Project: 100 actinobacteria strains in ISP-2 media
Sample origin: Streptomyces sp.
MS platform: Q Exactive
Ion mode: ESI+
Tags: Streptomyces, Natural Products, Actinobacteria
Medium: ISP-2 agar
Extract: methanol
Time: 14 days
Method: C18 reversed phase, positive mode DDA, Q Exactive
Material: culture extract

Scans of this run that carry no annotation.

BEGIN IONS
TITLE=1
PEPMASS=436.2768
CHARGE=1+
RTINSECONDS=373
120.0809 5
237.1352 6
268.1469 12
299.1830 6
300.2295 5
309.2353 10
335.7262 39
336.2279 19
336.7339 84
344.7315 100
345.2331 49
345.7385 50
345.7579 13
353.7367 26
354.2376 13
354.7438 11
354.7631 31
372.2697 7
END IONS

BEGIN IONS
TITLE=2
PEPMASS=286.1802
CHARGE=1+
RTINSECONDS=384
268.1699 9
269.1734 1
286.1806 100
END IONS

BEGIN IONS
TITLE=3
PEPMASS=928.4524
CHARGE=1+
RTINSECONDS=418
109.0287 8
173.0213 60
177.0760 8
275.0530 26
349.0900 100
350.0932 5
383.2793 8
END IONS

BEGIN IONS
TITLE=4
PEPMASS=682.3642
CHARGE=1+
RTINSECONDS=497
123.0419 5
123.0806 4
393.0872 3
525.1805 24
526.1848 5
527.1877 5
528.1896 9
552.3298 3
581.2440 100
582.2470 19
583.2502 11
584.2528 27
585.2551 8
637.3066 44
638.3096 10
640.3157 6
END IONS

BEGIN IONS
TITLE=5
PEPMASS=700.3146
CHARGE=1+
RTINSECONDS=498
659.2886 100
660.2917 21
700.3151 15
END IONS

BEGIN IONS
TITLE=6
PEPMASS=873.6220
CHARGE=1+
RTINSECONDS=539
315.1574 3
441.2982 93
442.3021 12
455.3138 100
456.3172 14
482.3260 4
496.3397 4
END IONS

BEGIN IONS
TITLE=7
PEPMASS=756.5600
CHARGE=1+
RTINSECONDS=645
120.9663 49
123.0418 4
145.9979 4
164.0086 100
226.9517 5
345.2766 6
415.2227 5
441.2374 7
592.5388 5
593.5517 44
594.5555 12
614.5206 8
615.5354 54
616.5393 15
713.4641 22
714.4668 6
END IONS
